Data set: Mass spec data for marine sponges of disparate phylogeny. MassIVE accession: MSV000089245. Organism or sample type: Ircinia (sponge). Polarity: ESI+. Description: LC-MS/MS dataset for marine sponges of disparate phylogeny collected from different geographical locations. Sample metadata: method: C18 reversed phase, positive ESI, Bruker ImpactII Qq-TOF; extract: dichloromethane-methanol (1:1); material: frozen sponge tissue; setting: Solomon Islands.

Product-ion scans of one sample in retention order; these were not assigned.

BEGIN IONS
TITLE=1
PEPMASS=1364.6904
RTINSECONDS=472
496.2370 100
497.2402 27
498.2388 7
869.4636 14
870.4672 7
991.4689 9
992.4709 5
END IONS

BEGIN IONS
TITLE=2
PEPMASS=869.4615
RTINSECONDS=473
140.0376 3
325.1800 3
374.2327 6
496.2367 100
497.2399 29
498.2383 8
869.4628 10
END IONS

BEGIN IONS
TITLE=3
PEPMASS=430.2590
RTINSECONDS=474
95.0858 3
137.1324 4
189.0546 17
203.0701 7
217.0859 4
240.0866 11
259.1329 6
341.2111 100
342.2145 23
343.2187 3
END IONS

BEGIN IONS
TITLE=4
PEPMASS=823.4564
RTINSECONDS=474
138.0549 8
140.0373 3
178.0861 13
204.1018 4
325.1805 3
328.2271 66
329.2307 15
341.2116 3
496.2365 100
497.2398 28
498.2385 7
END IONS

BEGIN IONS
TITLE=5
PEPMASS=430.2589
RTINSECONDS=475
137.1320 5
177.1629 3
189.0542 16
203.0703 6
217.0855 4
240.0860 12
259.1323 6
341.2103 100
342.2139 23
END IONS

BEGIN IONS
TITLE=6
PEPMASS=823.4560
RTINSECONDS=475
138.0547 7
140.0371 3
178.0858 14
204.1016 4
325.1797 3
328.2268 67
329.2302 16
341.2106 6
496.2359 100
497.2395 29
498.2375 8
END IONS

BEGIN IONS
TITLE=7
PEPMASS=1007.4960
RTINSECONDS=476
341.2105 100
342.2141 22
480.2410 12
481.2444 3
496.2359 27
497.2391 8
512.2673 4
515.2575 6
975.4703 9
976.4741 5
END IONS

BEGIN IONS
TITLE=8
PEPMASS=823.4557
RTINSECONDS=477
138.0547 7
140.0373 3
178.0859 14
204.1017 4
325.1794 3
328.2269 63
329.2305 14
341.2112 5
496.2362 100
497.2394 28
498.2375 7
END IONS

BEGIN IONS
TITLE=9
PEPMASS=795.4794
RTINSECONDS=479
138.0548 5
178.0865 11
204.1012 3
328.2272 60
329.2304 13
360.2535 100
361.2566 23
795.4798 15
END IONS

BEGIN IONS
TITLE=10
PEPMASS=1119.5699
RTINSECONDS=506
163.1478 8
229.0703 9
311.2002 7
357.2057 22
371.2213 12
389.2320 40
390.2354 10
391.2469 11
421.2582 14
496.2361 100
497.2393 28
498.2383 7
528.2621 29
529.2651 8
560.2885 27
561.2916 8
1087.5442 6
1119.5703 10
END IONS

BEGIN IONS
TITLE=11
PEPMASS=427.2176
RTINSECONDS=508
87.0261 5
99.0439 100
100.0474 6
114.0549 3
233.0923 4
243.1618 17
245.1593 4
329.1811 25
330.1835 4
331.1784 9
425.2796 29
427.2177 97
END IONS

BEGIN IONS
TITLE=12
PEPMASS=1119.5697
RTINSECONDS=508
229.0703 12
357.2057 19
371.2214 10
389.2318 32
390.2354 7
391.2472 11
421.2581 21
496.2362 100
497.2396 28
498.2382 7
528.2621 28
529.2658 8
560.2886 30
561.2915 9
667.2928 6
699.3189 11
1087.5447 6
1119.5720 7
END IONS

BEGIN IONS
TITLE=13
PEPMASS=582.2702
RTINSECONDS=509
162.0191 100
169.0491 7
191.1792 4
229.0703 9
311.2000 5
357.2052 5
389.2333 5
410.2302 51
411.2308 14
421.2594 8
443.2410 41
444.2444 10
518.2186 20
519.2229 5
550.2448 72
551.2477 24
552.2466 6
582.2718 15
END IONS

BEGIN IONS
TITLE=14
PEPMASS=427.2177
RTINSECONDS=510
87.0262 4
99.0439 100
100.0476 5
233.0918 4
243.1622 15
245.1586 5
293.2044 3
329.1815 22
330.1848 4
331.1781 8
425.2801 27
427.2182 94
END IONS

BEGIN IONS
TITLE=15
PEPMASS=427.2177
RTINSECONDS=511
87.0263 5
99.0439 100
100.0471 5
243.1623 15
245.1590 4
293.2051 3
329.1812 24
330.1851 4
331.1789 7
425.2800 20
427.2177 95
END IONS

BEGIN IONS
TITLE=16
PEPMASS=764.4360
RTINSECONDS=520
139.0387 14
177.0545 3
179.0701 22
205.0860 9
329.2112 100
330.2145 22
END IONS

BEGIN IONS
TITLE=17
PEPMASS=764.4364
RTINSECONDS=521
139.0386 13
177.0543 3
179.0699 21
205.0857 9
329.2109 100
330.2143 22
END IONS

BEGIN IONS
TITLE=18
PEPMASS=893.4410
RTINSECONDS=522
382.1989 42
383.2026 9
426.1889 5
453.2601 3
454.2630 4
458.2151 100
459.2187 24
460.2212 4
893.4431 15
END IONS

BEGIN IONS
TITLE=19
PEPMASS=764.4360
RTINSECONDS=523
137.1320 3
139.0385 15
177.0542 4
179.0698 23
205.0855 10
329.2106 100
330.2139 23
END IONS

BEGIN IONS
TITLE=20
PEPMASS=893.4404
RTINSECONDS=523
382.1982 41
383.2019 9
426.1884 5
453.2590 4
454.2622 4
458.2142 100
459.2176 25
460.2203 4
893.4400 17
END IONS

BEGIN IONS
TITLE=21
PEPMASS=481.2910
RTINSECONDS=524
137.1315 23
180.0651 25
184.0726 38
189.0539 14
210.0760 18
234.0754 30
240.0860 33
246.1109 14
262.0703 37
313.1791 16
341.2110 100
342.2145 39
404.2071 23
422.2326 40
430.2580 16
454.2592 22
462.2842 22
481.2915 91
END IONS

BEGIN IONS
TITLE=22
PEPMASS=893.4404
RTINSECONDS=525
382.1982 40
383.2017 9
426.1884 5
453.2593 3
454.2623 4
458.2144 100
459.2178 25
460.2209 4
893.4406 16
END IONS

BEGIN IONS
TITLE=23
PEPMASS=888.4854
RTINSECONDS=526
137.1319 34
177.1638 5
214.0343 6
244.0447 10
254.0660 3
262.0704 3
268.0806 5
280.0816 17
329.2106 5
382.1985 20
383.2023 5
404.2063 39
405.2098 9
453.2590 100
454.2622 28
455.2658 4
458.2144 49
459.2180 11
END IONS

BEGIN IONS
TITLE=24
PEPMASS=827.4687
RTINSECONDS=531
184.0605 20
200.0554 21
250.1075 7
329.2115 11
358.2025 6
374.2335 19
375.2366 4
390.2293 3
392.2435 100
393.2473 23
394.2497 3
422.2545 12
496.2374 16
497.2404 6
END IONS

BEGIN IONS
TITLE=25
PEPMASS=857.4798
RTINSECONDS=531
182.0445 6
200.0552 28
212.0553 5
230.0656 6
248.0921 5
266.1022 7
340.1909 3
372.2172 4
390.2277 26
391.2316 6
392.2431 6
422.2542 100
423.2576 25
424.2592 4
END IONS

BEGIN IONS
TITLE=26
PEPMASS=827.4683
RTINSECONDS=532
179.0706 3
184.0598 20
200.0553 24
250.1068 8
329.2112 13
330.2144 3
358.2003 3
374.2324 22
375.2369 5
390.2281 6
392.2432 100
393.2469 22
422.2538 16
423.2574 3
496.2364 26
497.2397 9
END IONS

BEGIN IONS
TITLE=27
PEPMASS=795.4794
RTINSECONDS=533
182.0445 13
184.0600 7
200.0551 38
212.0555 8
230.0656 8
248.0916 9
266.1020 9
329.2117 8
340.1910 4
342.2064 14
372.2171 5
374.2325 44
375.2362 11
390.2276 31
391.2310 9
392.2416 4
422.2536 100
423.2576 26
END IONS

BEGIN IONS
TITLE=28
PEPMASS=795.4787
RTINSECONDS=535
182.0443 10
184.0598 7
200.0550 30
212.0553 7
230.0655 7
248.0916 8
266.1024 8
329.2111 11
340.1907 4
342.2061 11
374.2324 43
375.2360 11
390.2279 27
391.2317 6
392.2424 8
422.2536 100
423.2572 24
424.2599 4
END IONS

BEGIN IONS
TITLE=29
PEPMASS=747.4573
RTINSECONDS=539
139.0392 5
177.1630 8
179.0692 8
184.0602 12
238.1056 4
250.1069 7
329.2111 23
330.2137 9
342.2062 25
343.2085 5
351.1930 7
373.1987 5
374.2316 100
375.2347 24
396.2141 9
414.2238 9
415.1726 7
END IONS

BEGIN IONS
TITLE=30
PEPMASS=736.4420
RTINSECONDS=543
137.1319 4
139.0386 14
177.0544 4
179.0699 24
205.0852 9
329.2110 100
330.2142 22
392.2429 10
END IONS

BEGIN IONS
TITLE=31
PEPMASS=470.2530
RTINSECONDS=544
81.0698 5
95.0853 9
107.0850 5
109.1006 5
114.0548 5
123.1163 7
137.1317 9
177.1628 5
189.0533 7
201.0540 11
245.0916 13
341.2107 6
435.2555 5
436.2498 9
437.2802 13
468.2750 6
470.2533 100
END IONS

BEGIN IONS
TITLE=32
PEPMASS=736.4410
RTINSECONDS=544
139.0384 15
177.0539 4
179.0698 23
191.1797 3
205.0856 10
329.2108 100
330.2144 21
331.2175 3
374.2322 3
392.2430 11
END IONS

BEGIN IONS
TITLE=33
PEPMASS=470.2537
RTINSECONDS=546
95.0855 9
109.1001 5
121.1010 6
123.1161 6
137.1319 8
177.1627 10
201.0544 8
245.0921 12
299.2588 6
373.2017 6
436.2465 11
437.2802 11
438.2849 5
468.3047 7
470.2537 100
END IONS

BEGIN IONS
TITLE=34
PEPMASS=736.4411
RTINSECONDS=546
137.1324 4
139.0384 14
177.0538 4
179.0700 22
184.0600 3
205.0854 9
317.2110 12
329.2109 100
330.2144 22
374.2310 3
392.2433 11
END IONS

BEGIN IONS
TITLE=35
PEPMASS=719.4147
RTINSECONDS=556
137.1322 4
139.0388 17
177.0551 5
179.0699 23
205.0855 10
329.2111 100
330.2142 20
367.1879 7
373.1988 3
END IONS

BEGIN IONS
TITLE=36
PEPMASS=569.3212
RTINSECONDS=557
184.0729 4
426.2632 100
427.2667 29
428.2701 3
569.3215 69
END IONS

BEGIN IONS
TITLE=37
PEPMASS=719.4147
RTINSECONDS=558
137.1320 4
139.0386 14
177.0536 4
177.1630 3
179.0698 20
205.0854 10
329.2108 100
330.2144 22
367.1884 6
373.1981 3
END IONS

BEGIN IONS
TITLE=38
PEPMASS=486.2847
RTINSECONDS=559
137.1326 5
177.1636 3
249.1848 3
426.2636 100
427.2670 30
428.2712 4
445.2190 3
453.2850 5
483.3219 12
484.2329 5
484.2694 7
484.3261 5
486.2845 94
END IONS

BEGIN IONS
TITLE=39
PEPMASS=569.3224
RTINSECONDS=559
184.0736 7
426.2636 100
427.2672 29
428.2696 6
569.3221 71
END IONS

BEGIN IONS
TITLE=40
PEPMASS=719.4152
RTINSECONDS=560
137.1321 4
139.0383 13
177.0540 4
179.0695 22
180.0738 3
205.0855 10
329.2104 100
330.2137 21
331.2168 3
367.1885 5
373.1975 3
END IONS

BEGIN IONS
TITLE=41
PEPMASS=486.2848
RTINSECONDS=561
137.1315 7
339.1949 4
426.2629 100
427.2666 30
428.2682 5
453.2863 5
483.3236 10
484.2326 5
484.2662 8
484.3276 5
486.2842 99
END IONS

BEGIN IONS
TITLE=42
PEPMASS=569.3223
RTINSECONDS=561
104.1069 6
184.0729 12
426.2636 100
427.2667 27
428.2704 5
569.3217 67
END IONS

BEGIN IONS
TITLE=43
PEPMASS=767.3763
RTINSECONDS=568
172.9840 35
179.0695 3
184.0602 3
190.9949 4
329.2112 17
330.2144 4
363.1566 45
364.1596 10
381.1681 3
392.2426 10
393.2467 3
395.1827 100
396.1871 23
397.1891 3
767.3780 18
END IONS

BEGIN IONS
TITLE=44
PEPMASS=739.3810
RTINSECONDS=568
139.0386 5
172.9843 31
179.0705 7
205.0849 3
329.2108 29
330.2133 7
363.1567 36
364.1602 8
367.1878 14
381.1689 4
392.2437 5
395.1829 100
396.1867 25
397.1920 3
413.1923 4
739.3827 13
END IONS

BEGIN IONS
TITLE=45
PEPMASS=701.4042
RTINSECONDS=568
137.1320 4
139.0387 14
177.0539 5
177.1628 3
179.0700 24
205.0852 10
329.2109 100
330.2142 23
331.2169 3
341.1749 3
373.2008 8
END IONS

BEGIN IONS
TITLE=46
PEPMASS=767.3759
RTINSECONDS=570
172.9840 35
190.9944 4
329.2110 8
363.1564 45
364.1599 9
381.1670 4
392.2441 5
395.1825 100
396.1863 23
397.1901 3
767.3771 19
END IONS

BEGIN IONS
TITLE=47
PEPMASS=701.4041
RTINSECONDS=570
137.1320 3
139.0384 14
177.0540 4
179.0697 23
205.0851 11
329.2108 100
330.2144 24
331.2177 3
341.1749 3
373.2006 8
END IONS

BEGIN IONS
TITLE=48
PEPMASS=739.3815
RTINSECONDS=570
172.9840 34
179.0699 4
190.9944 5
329.2112 11
330.2131 3
363.1563 35
364.1596 8
367.1877 13
381.1671 4
395.1825 100
396.1861 23
397.1897 3
739.3818 11
END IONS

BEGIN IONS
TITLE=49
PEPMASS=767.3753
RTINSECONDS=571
172.9839 34
190.9946 3
329.2110 6
345.2054 3
363.1562 44
364.1597 9
381.1661 4
392.2427 4
395.1822 100
396.1859 24
397.1891 4
767.3767 20
END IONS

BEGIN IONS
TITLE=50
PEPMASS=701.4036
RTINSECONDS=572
137.1321 4
139.0384 15
177.0541 4
177.1635 3
179.0696 23
205.0851 10
329.2105 100
330.2141 21
367.1878 4
373.2004 8
END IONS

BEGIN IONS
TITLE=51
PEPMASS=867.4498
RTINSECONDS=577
413.1926 6
415.2077 6
427.2080 12
441.2239 12
442.2270 5
445.2186 100
446.2220 24
447.2251 4
459.1981 17
460.2014 7
491.2243 16
492.2275 7
END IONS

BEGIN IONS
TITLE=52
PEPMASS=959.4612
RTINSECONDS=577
171.0255 7
327.1921 5
383.1823 5
415.2079 35
416.2114 8
437.2156 5
438.2194 5
459.1978 100
460.2010 25
461.2040 4
491.2240 73
492.2275 19
493.2308 3
959.4607 14
END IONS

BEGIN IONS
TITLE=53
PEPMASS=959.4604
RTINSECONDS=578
171.0259 7
327.1928 5
383.1827 5
415.2087 34
416.2124 8
437.2167 5
438.2201 5
459.1988 100
460.2021 24
461.2047 4
491.2249 74
492.2281 18
493.2308 3
959.4615 15
END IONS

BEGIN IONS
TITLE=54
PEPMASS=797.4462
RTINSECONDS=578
137.1321 5
139.0386 13
177.0543 4
177.1635 6
179.0698 22
205.0853 9
295.0809 3
329.2108 100
330.2143 23
419.2062 7
437.2169 43
438.2203 10
END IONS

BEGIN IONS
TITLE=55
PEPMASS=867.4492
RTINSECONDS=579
171.0260 5
395.1828 4
396.2531 8
405.2282 4
413.1929 6
415.2084 10
416.2122 4
427.2091 13
437.2173 7
441.2245 9
442.2289 4
445.2192 100
446.2231 23
447.2260 4
459.1988 29
460.2020 11
491.2247 30
492.2283 11
END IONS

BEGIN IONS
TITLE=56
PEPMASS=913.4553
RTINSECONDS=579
171.0262 8
327.1927 4
383.1827 4
415.2088 28
416.2124 7
459.1987 79
460.2021 22
461.2047 4
491.2249 100
492.2283 29
493.2307 5
END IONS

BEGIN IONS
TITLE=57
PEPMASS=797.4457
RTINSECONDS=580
137.1320 6
139.0385 13
177.0541 4
177.1635 7
179.0697 22
191.1790 3
205.0856 8
295.0812 3
329.2109 100
330.2145 22
375.2166 7
419.2066 7
423.2376 3
437.2169 43
438.2207 11
END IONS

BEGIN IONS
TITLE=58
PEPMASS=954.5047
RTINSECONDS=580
137.1322 5
177.1632 7
289.1798 4
295.0810 8
387.1803 6
415.2089 14
416.2124 3
419.2063 27
420.2094 6
437.2167 100
438.2204 24
439.2229 5
459.1989 41
460.2022 10
486.2697 11
487.2735 3
491.2249 29
492.2285 8
END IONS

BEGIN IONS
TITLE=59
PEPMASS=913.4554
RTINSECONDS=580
171.0262 8
327.1934 4
383.1833 4
415.2089 27
416.2126 7
437.2177 3
459.1990 82
460.2023 22
461.2049 3
491.2255 100
492.2291 28
493.2321 5
END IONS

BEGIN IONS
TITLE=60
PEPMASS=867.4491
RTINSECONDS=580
171.0260 9
327.1939 5
395.1834 4
396.2531 12
413.1931 6
415.2095 25
416.2118 7
427.2089 11
437.2174 10
441.2244 7
445.2195 100
446.2233 26
459.1986 74
460.2025 23
461.2049 5
491.2250 80
492.2288 25
493.2316 5
END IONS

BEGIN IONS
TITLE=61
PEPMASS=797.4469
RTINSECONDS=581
137.1319 6
139.0384 13
177.0538 3
177.1631 6
179.0696 21
191.1787 3
205.0853 8
295.0807 3
329.2105 100
330.2139 22
375.2162 10
419.2062 7
423.2369 5
437.2164 42
438.2202 11
END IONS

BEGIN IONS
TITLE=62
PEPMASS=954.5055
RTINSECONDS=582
137.1323 4
171.0260 3
177.1633 7
289.1796 4
295.0808 9
387.1801 6
415.2089 15
416.2117 3
419.2063 27
420.2098 7
437.2169 100
438.2205 25
439.2230 4
459.1987 42
460.2025 10
486.2700 11
491.2251 30
492.2290 8
END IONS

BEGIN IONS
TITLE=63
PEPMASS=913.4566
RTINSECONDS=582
171.0259 9
327.1924 5
383.1836 4
415.2089 27
416.2124 7
437.2166 4
459.1988 83
460.2028 22
461.2048 4
491.2253 100
492.2285 29
493.2308 6
END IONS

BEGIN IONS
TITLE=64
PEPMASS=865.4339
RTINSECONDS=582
171.0259 12
327.1928 6
383.1828 4
395.1829 6
396.2535 9
415.2088 33
416.2123 7
427.2085 5
441.2252 7
445.2197 40
446.2228 7
459.1988 93
460.2022 23
461.2047 4
491.2251 100
492.2284 26
493.2315 5
863.4192 6
END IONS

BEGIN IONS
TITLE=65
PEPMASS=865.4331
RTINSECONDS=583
171.0257 11
327.1926 6
383.1823 4
395.1828 6
396.2532 6
415.2087 32
416.2125 7
427.2089 4
441.2246 7
445.2192 35
446.2230 7
459.1984 92
460.2017 23
461.2056 4
491.2245 100
492.2278 26
493.2305 5
863.4189 5
END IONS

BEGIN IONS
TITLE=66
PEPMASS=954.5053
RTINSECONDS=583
137.1321 4
171.0255 4
177.1630 7
289.1790 4
295.0806 8
387.1800 5
415.2084 15
416.2120 4
419.2058 27
420.2098 6
437.2164 100
438.2199 23
439.2224 4
459.1982 42
460.2017 11
486.2696 12
491.2246 33
492.2284 8
END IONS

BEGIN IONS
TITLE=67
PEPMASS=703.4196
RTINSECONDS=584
137.1318 4
139.0384 14
177.0542 4
179.0698 23
205.0852 10
329.2105 100
330.2142 22
375.2161 8
END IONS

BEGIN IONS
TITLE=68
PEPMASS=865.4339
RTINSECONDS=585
171.0259 10
327.1919 6
395.1832 5
396.2533 5
415.2083 31
416.2125 7
427.2095 6
441.2244 10
442.2264 3
445.2195 48
446.2228 10
459.1986 89
460.2020 22
461.2055 4
491.2246 100
492.2283 27
493.2309 4
863.4194 5
END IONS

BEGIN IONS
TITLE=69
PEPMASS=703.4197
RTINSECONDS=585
137.1318 4
139.0385 14
177.0540 4
179.0696 23
205.0854 9
329.2105 100
330.2139 23
375.2163 8
END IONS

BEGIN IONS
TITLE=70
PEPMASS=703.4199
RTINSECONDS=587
137.1318 3
139.0383 15
177.0543 4
177.1634 3
179.0696 23
205.0854 9
329.2104 100
330.2139 23
375.2159 8
END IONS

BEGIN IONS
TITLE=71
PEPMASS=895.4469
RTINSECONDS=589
171.0261 9
327.1943 5
383.1822 4
415.2091 30
416.2124 7
437.2172 9
438.2202 3
459.1991 84
460.2030 22
461.2057 4
471.2372 4
491.2249 100
492.2286 26
493.2310 4
END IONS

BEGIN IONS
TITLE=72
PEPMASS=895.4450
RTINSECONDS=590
171.0260 10
327.1929 5
383.1839 3
415.2092 31
416.2133 7
437.2172 8
438.2198 3
459.1987 88
460.2021 21
461.2040 4
471.2338 5
491.2251 100
492.2287 27
493.2299 5
END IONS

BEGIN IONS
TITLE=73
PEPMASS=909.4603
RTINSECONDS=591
171.0260 9
327.1927 5
383.1821 4
415.2086 34
416.2121 7
437.2163 4
438.2203 3
441.2250 9
459.1985 97
460.2016 21
461.2056 3
491.2245 100
492.2287 24
493.2304 4
909.4606 8
END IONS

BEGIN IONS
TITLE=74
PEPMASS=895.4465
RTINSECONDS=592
171.0258 8
327.1911 4
329.2092 4
383.1805 3
415.2090 27
416.2131 6
426.2637 4
437.2173 6
441.2245 4
458.2152 4
459.1989 78
460.2026 20
461.2058 5
471.2356 5
491.2249 100
492.2273 27
493.2324 4
END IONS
